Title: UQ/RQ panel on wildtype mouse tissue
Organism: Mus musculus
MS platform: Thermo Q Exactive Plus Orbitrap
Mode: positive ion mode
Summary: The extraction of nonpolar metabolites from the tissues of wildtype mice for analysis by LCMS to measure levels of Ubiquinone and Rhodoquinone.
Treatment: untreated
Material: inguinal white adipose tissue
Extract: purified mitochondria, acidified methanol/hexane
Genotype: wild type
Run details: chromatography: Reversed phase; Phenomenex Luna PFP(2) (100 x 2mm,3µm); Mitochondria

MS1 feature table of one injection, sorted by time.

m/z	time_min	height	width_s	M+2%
843.7	8.48	1.4e4	5	-
610.6	8.48	4.8e4	1	-
656.5	8.48	1.4e4	2	-
628.5	8.49	4.0e4	4	-
616.6	8.49	3.1e4	3	-
696.7	8.49	4.0e4	3	-
604.5	8.49	3.3e4	2	-
716.6	8.49	2.4e4	2	-
700.6	8.49	1.5e4	2	-
668.6	8.49	5.5e4	3	-
616.6	8.49	3.6e4	1	-
688.5	8.49	3.2e4	3	-
640.6	8.49	3.2e4	4	-
766.5	8.49	2.9e4	1	-
610.2	8.49	1.4e4	2	-
644.5	8.50	3.9e4	1	-
702.5	8.50	1.9e4	2	-
600.5	8.51	3.2e4	7	-
906.9	8.51	2.5e4	2	-
629.5	8.51	1.6e4	3	-
610.6	8.51	4.2e4	1	-
616.5	8.51	3.4e4	6	-
612.6	8.52	5.7e4	3	-
632.6	8.52	1.4e4	3	-
804.6	8.52	1.3e4	8	-
628.5	8.52	3.9e4	4	-
638.6	8.52	3.1e4	1	-
630.6	8.52	2.1e4	18	-
672.5	8.52	3.4e4	1	-
915.7	8.52	2.5e4	7	-
700.5	8.52	1.4e4	1	-
744.6	8.52	1.4e4	1	-
766.5	8.52	3.2e4	2	-
616.5	8.52	2.8e4	2	-
668.6	8.53	5.5e4	1	-
702.4	8.53	2.4e4	4	-
732.6	8.53	2.4e4	88	-
716.6	8.53	2.3e4	3	-
643.5	8.53	1.5e4	23	-
610.6	8.53	4.6e4	3	-
640.6	8.54	2.9e4	3	-
688.5	8.54	2.8e4	1	-
603.5	8.54	9.1e4	1	-
612.6	8.54	4.9e4	2	-
696.7	8.54	4.3e4	4	-
644.5	8.54	3.9e4	1	-
702.5	8.54	2.0e4	8	-
656.5	8.54	1.4e4	5	-
629.5	8.55	1.6e4	1	-
644.5	8.55	3.9e4	2	-
700.6	8.55	1.5e4	2	-
641.4	8.56	3.5e4	1	-
638.6	8.56	2.5e4	2	-
906.9	8.56	2.3e4	3	-
629.5	8.56	1.5e4	1	-
716.6	8.56	2.2e4	1	-
603.5	8.56	8.8e4	1	-
688.5	8.56	2.7e4	2	-
611.6	8.56	2.2e4	3	-
610.2	8.56	1.4e4	1	-
668.6	8.57	5.3e4	2	-
672.5	8.57	3.4e4	7	-
841.7	8.57	2.1e4	21	-
612.6	8.57	5.9e4	3	-
628.5	8.57	3.9e4	2	-
631.6	8.57	2.8e4	6	-
702.4	8.57	2.2e4	4	-
613.6	8.58	2.5e4	1	-
716.6	8.58	2.1e4	2	-
638.6	8.58	2.8e4	3	-
943.7	8.58	2.2e4	2	-
681.5	8.58	5.5e4	1	-
611.6	8.59	2.1e4	1	-
744.6	8.59	1.4e4	3	-
616.6	8.60	3.9e4	4	-
639.6	8.60	1.5e4	4	-
641.4	8.60	5.3e4	1	-
766.5	8.60	3.2e4	4	-
688.5	8.60	2.6e4	1	-
600.5	8.60	3.5e4	7	-
631.6	8.60	2.4e4	2	-
603.5	8.60	8.8e4	2	-
668.6	8.60	5.4e4	2	-
610.6	8.60	4.3e4	2	-
613.6	8.60	2.2e4	3	-
628.5	8.61	3.8e4	2	-
697.7	8.61	2.1e4	3	-
704.5	8.61	1.9e4	24	-
681.5	8.61	6.2e4	3	-
644.5	8.61	3.6e4	1	-
688.5	8.61	3.1e4	1	-
716.5	8.61	2.3e4	2	-
603.5	8.61	9.4e4	1	-
611.6	8.62	2.1e4	2	-
697.6	8.62	1.8e4	1	-
908.7	8.62	1.9e4	1	-
668.6	8.62	5.5e4	2	16
696.6	8.62	4.3e4	3	-
644.5	8.62	4.3e4	2	-
628.5	8.62	4.0e4	4	-
766.5	8.62	3.2e4	2	-
660.5	8.62	2.4e4	13	-
659.5	8.62	1.5e4	38	-
613.6	8.63	2.3e4	1	-
601.5	8.63	1.7e4	1	-
638.6	8.63	3.0e4	1	-
681.5	8.64	5.8e4	1	-
610.6	8.64	4.5e4	2	-
669.6	8.64	2.2e4	1	-
600.5	8.64	2.4e4	1	-
630.6	8.64	1.8e4	7	-
641.4	8.64	5.8e4	3	-
631.6	8.64	2.5e4	3	-
908.7	8.64	2.2e4	2	-
601.5	8.64	1.8e4	6	-
857.7	8.64	1.4e4	3	-
716.6	8.64	2.3e4	2	-
906.9	8.64	1.8e4	1	-
667.6	8.64	1.4e4	3	-
644.5	8.65	3.7e4	1	-
669.6	8.65	2.7e4	1	-
697.6	8.65	2.2e4	1	-
702.5	8.65	2.0e4	5	-
690.5	8.65	1.8e4	43	-
767.5	8.65	1.7e4	6	-
610.2	8.65	1.4e4	1	-
685.4	8.65	7.5e4	2	-
612.6	8.65	5.1e4	2	-
688.5	8.65	2.9e4	2	-
908.7	8.65	1.7e4	1	-
700.6	8.65	1.3e4	3	-
672.5	8.66	2.7e4	1	-
907.7	8.66	3.5e4	1	-
638.6	8.66	3.0e4	2	-
610.2	8.66	1.3e4	1	-
600.5	8.66	3.2e4	5	-
716.5	8.66	2.4e4	1	-
906.9	8.66	1.7e4	2	-
775.6	8.66	1.6e4	29	-
610.6	8.67	4.6e4	1	-
640.6	8.67	2.9e4	2	-
603.5	8.67	9.8e4	1	-
909.7	8.67	4.5e4	1	-
697.6	8.67	1.9e4	1	-
688.5	8.67	3.0e4	4	-
874.8	8.67	1.7e4	11	-
744.6	8.67	1.4e4	2	-
610.6	8.68	4.3e4	1	-
628.5	8.68	3.6e4	3	-
631.6	8.68	3.1e4	5	-
612.6	8.68	5.1e4	2	-
923.7	8.68	4.0e4	1	-
915.7	8.68	2.2e4	3	-
700.5	8.68	1.9e4	1	-
641.6	8.68	1.5e4	1	-
774.6	8.69	1.5e4	12	-
641.4	8.69	4.8e4	1	-
612.6	8.69	5.0e4	0	-
669.6	8.69	2.6e4	2	-
629.5	8.69	1.4e4	2	-
641.4	8.69	5.8e4	1	-
640.6	8.69	2.8e4	2	-
788.9	8.69	2.3e4	27	-
923.7	8.70	4.8e4	1	-
716.6	8.70	2.1e4	3	-
776.6	8.70	1.8e4	45	-
656.5	8.70	1.4e4	1	-
638.6	8.70	2.9e4	2	-
611.6	8.70	1.9e4	2	-
667.6	8.70	1.4e4	4	-
909.7	8.70	3.4e4	1	-
906.9	8.70	2.1e4	1	-
700.6	8.70	1.4e4	1	-
610.2	8.70	1.4e4	2	-
616.6	8.71	4.0e4	1	-
923.7	8.71	5.7e4	1	-
610.6	8.71	4.8e4	1	-
685.4	8.72	7.5e4	28	-
641.4	8.72	6.0e4	3	-
612.6	8.72	5.8e4	6	-
909.7	8.72	5.3e4	1	-
614.6	8.72	4.9e4	38	-
628.5	8.72	3.5e4	1	-
907.7	8.72	3.1e4	3	-
906.9	8.72	2.4e4	2	-
915.7	8.72	2.4e4	9	-
938.7	8.72	2.3e4	23	-
702.4	8.72	1.9e4	3	-
702.4	8.72	1.8e4	3	-
946.7	8.72	1.4e4	5	-
633.5	8.72	1.4e4	15	-
610.2	8.72	1.4e4	2	-
681.5	8.72	5.8e4	1	-
638.6	8.72	2.5e4	1	-
697.7	8.72	2.4e4	5	-
644.5	8.72	3.5e4	1	-
669.6	8.72	2.3e4	1	-
610.6	8.73	4.6e4	1	-
641.6	8.73	1.6e4	2	-
686.4	8.73	3.3e4	2	-
